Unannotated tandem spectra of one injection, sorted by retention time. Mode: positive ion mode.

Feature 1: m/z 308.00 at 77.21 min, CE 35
265.30=100  286.23=41  289.75=71

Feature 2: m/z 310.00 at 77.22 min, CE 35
248.93=12  250.95=47  282.77=41  291.86=100  292.69=26  300.01=19

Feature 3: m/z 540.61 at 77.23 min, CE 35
326.77=2  522.78=5  525.22=2  534.57=100  535.64=2  540.86=2

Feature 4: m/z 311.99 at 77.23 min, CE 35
149.99=7  270.72=24  284.28=17  290.70=34  294.01=45  294.90=100

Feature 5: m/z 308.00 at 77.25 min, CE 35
113.91=13  243.81=39  249.72=40  289.74=100

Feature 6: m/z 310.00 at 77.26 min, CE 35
188.19=8  267.98=100  268.74=15  279.82=6  281.83=27  288.99=34  289.72=11  291.99=24

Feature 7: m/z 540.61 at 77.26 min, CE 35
326.82=2  522.68=5  533.97=3  534.61=100  540.89=3

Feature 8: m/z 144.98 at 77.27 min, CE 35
144.48=100  145.46=5

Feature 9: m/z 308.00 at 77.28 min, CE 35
221.99=18  249.99=63  271.33=44  279.79=100  280.81=18  292.87=56  298.74=63

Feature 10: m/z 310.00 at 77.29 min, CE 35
115.94=32  135.88=16  281.73=31  282.71=47  291.96=90  292.83=100

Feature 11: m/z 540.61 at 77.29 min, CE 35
326.86=3  522.78=6  534.60=100  535.46=6  540.80=3

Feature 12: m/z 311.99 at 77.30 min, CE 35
266.87=1  294.05=1  311.62=100

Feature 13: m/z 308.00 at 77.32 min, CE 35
227.84=22  265.83=100  287.07=85  289.87=45  290.84=47

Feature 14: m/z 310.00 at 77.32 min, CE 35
282.88=27  291.88=100  292.95=97

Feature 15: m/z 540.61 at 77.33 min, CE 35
326.79=2  522.74=5  534.62=100  540.88=2

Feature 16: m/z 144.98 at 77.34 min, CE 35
143.08=100

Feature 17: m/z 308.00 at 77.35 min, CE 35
162.87=70  264.94=75  265.74=100  272.27=23  281.10=46  291.10=33

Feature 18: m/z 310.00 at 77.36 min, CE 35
245.82=28  267.80=54  288.94=60  291.68=100  292.90=28

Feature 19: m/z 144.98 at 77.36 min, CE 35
144.47=100  145.43=5

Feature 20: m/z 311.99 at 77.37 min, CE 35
283.89=16  291.31=51  293.89=100  306.95=37

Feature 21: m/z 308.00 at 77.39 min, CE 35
249.82=75  290.70=100

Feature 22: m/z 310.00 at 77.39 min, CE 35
203.90=41  292.96=100

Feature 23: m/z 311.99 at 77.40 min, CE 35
152.82=52  252.10=77  284.72=100

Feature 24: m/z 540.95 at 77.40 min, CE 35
522.74=4  523.78=2  534.68=100  535.97=3  539.25=2  540.90=4

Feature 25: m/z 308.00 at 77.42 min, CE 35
280.88=11  282.01=67  287.90=25  298.71=100

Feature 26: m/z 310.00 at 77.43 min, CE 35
248.16=36  250.76=23  252.75=25  263.80=12  282.76=55  283.75=40  289.13=10  291.92=100  292.70=46

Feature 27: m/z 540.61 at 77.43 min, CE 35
522.75=6  534.63=100  540.81=2

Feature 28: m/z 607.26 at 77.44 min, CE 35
606.85=100

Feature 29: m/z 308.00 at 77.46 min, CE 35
272.91=17  287.78=100

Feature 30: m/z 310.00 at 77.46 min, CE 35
281.78=55  282.76=38  288.86=64  291.82=100

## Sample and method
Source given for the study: Solanum lycopersicum
Instrument: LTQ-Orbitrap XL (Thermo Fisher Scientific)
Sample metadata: tissue: fruit; cultivar: Micro-Tom; dev stage: stage 2 fruit; ecotype: Micro-Tom; organism: Solanum lycopersicum
Study: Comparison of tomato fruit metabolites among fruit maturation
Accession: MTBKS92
